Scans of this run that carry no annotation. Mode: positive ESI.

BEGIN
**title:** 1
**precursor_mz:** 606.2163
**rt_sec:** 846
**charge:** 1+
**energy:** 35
m/z;RA
307.9398;280
430.2285;208
444.1227;999
460.2986;359
471.0675;262
474.2168;255
483.0132;245
485.2044;258
528.4916;240
588.2625;685
END

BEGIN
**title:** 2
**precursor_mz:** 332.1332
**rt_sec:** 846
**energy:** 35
m/z;RA
107.9627;24
151.9991;68
170.1137;89
314.1547;999
END

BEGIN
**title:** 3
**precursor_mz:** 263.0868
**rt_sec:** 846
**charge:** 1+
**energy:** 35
m/z;RA
134.0384;57
146.9637;49
217.0270;43
227.0177;151
228.0607;533
244.9847;999
246.0441;364
END

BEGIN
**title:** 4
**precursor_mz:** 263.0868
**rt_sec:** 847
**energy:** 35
m/z;RA
134.0288;58
147.0523;64
216.9593;40
218.0573;24
227.0154;154
227.9374;579
244.9943;999
245.9652;420
END

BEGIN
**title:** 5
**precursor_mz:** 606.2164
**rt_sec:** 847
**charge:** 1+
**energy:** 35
m/z;RA
318.0712;311
376.8980;229
385.1913;310
444.0734;999
456.9286;230
477.2610;212
530.9416;265
559.3134;287
588.1633;970
588.9780;288
END

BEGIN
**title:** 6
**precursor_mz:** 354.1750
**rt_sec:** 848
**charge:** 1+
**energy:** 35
m/z;RA
160.0559;236
176.1270;343
177.1895;57
194.0759;999
200.9388;75
227.0326;64
234.1558;97
234.9732;138
241.2190;120
338.1096;380
END

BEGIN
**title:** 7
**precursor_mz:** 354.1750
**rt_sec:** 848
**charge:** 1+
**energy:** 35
m/z;RA
131.9240;80
160.0230;380
175.9913;401
177.0420;81
194.0791;999
227.0150;135
235.0773;125
241.2267;93
311.0987;68
338.1870;147
END

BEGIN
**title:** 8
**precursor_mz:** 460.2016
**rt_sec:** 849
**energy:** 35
m/z;RA
230.8860;573
248.9083;540
280.0365;785
298.0667;625
389.1511;460
406.1841;395
406.9621;999
416.2532;730
424.9747;934
442.0864;689
END

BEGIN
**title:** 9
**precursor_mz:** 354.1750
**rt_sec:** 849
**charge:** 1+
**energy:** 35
m/z;RA
160.0727;208
176.1635;407
176.9915;70
194.0067;999
217.1726;136
227.1559;90
234.0656;71
294.1038;71
310.2093;88
338.1647;451
END

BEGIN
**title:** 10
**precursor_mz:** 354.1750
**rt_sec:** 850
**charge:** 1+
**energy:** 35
m/z;RA
159.9510;773
176.0386;820
177.0284;108
194.0721;999
227.2469;102
234.9766;247
296.0337;124
312.2870;109
320.2077;158
338.1754;507
END

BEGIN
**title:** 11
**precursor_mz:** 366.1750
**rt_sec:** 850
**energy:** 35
m/z;RA
186.0885;52
203.0826;47
204.1063;169
218.9439;819
237.1068;999
291.2346;150
302.3109;60
306.0432;75
348.0965;162
349.0504;42
END

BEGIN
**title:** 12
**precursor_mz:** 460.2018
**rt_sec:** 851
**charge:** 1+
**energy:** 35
m/z;RA
231.0384;517
249.0250;633
279.8742;189
297.9481;555
328.3728;258
388.9453;461
407.2106;235
416.1924;999
424.8225;977
442.2795;349
END

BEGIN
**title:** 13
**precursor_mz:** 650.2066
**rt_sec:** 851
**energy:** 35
m/z;RA
324.0591;370
350.7757;435
351.8008;485
488.2856;484
514.8318;272
547.5828;408
590.0101;280
606.5861;480
614.8668;496
632.1667;999
END

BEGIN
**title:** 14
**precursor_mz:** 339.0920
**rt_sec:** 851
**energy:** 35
m/z;RA
176.1440;679
176.9995;136
221.1657;121
228.9487;111
283.1098;215
295.1349;253
297.0352;294
311.2921;320
321.0186;999
324.1783;161
END

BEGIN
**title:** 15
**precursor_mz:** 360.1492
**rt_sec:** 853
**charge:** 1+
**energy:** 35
m/z;RA
147.9218;142
196.1637;164
198.0829;409
213.0694;138
245.1051;106
270.1346;356
279.1028;100
324.2320;333
342.1299;999
342.9320;169
END

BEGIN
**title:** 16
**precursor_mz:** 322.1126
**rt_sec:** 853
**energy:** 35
m/z;RA
118.0172;229
159.9216;267
181.0486;201
193.1063;333
265.9423;82
275.9638;105
277.9792;999
286.0838;109
295.1262;261
303.9770;349
END

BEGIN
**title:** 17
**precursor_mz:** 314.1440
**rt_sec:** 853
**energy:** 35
m/z;RA
107.9195;754
134.0202;186
136.0569;892
152.0362;999
217.0857;159
271.1036;134
296.0854;872
297.1776;328
299.0859;130
300.0350;433
END

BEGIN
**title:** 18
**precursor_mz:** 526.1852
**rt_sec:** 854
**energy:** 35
m/z;RA
322.2873;936
349.4219;614
350.3057;957
364.1244;999
379.0507;488
393.8555;490
396.9069;908
426.9116;307
484.4852;389
507.9276;642
END

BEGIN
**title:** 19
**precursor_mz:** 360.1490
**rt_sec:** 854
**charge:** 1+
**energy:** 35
m/z;RA
148.0518;173
198.1101;214
213.1006;175
270.1137;999
294.1358;203
314.1208;222
324.2042;552
342.2668;623
343.1060;190
348.2686;109
END

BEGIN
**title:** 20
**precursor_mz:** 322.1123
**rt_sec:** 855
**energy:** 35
m/z;RA
117.9365;999
160.0527;262
180.9798;217
193.0318;595
204.9638;122
276.0081;122
278.0126;327
295.0505;225
304.1679;286
305.1202;92
END

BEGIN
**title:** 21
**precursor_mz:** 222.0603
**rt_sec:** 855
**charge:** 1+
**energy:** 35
m/z;RA
112.9012;92
169.0229;95
176.0758;24
186.9393;999
204.0359;142
204.8591;161
END

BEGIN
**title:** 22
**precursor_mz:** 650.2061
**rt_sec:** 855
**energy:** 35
m/z;RA
307.9879;348
313.0896;294
352.0872;999
411.8422;282
444.1387;507
456.5261;322
473.8434;307
488.1633;266
613.4956;280
632.1829;468
END

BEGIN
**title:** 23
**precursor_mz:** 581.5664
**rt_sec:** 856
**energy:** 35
m/z;RA
243.0980;123
281.2065;136
377.1899;650
399.2542;296
401.0665;120
405.0870;999
410.1966;126
447.1088;279
509.1869;109
562.8953;229
END

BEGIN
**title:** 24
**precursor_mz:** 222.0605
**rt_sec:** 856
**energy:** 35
m/z;RA
112.9487;106
168.9638;92
186.2111;137
186.8275;999
204.0232;128
END

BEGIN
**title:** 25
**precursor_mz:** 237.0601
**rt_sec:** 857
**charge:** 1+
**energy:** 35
m/z;RA
165.9920;999
167.1356;257
179.0856;193
180.0484;284
190.9429;410
192.1596;115
192.9464;314
206.8728;135
209.1737;154
219.0817;460
END

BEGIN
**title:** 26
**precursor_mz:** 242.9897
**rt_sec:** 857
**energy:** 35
m/z;RA
127.8646;83
128.9665;81
183.0973;107
188.9474;99
196.0270;567
197.1644;644
206.8431;104
224.0834;860
224.9983;999
225.9868;129
END

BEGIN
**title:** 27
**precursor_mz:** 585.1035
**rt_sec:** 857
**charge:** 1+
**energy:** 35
m/z;RA
358.0157;81
370.8146;77
381.1454;434
422.2315;119
423.2226;245
452.3419;81
456.0515;999
493.1088;143
566.2585;97
566.9116;380
END

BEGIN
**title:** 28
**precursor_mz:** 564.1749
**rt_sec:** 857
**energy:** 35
m/z;RA
360.0266;598
361.2145;209
393.0746;348
429.0600;299
435.1542;323
463.0672;248
466.0277;379
488.2729;214
520.3300;316
545.7820;999
END

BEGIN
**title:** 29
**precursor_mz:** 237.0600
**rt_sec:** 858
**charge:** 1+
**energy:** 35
m/z;RA
151.1326;119
165.9604;999
179.1667;140
180.0935;120
189.0472;124
191.1228;249
193.1061;151
208.9844;200
218.2614;130
219.0350;293
END

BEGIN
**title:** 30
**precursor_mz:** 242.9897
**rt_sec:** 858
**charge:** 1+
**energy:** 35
m/z;RA
84.0223;178
84.9837;96
145.0257;140
177.0662;85
182.9878;101
195.9233;627
197.0958;821
223.9890;937
224.9735;999
226.0462;140
END

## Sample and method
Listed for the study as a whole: Petroselinum crispum, blank sample
Instrument: LTQ-FT (Thermo Fisher Scientific)
Sample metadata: organism: Petroselinum crispum; cultivar: Paramount; treatment: greenhouse grown; tissue: shoot
Data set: LC-MS analysis of parsley
Repository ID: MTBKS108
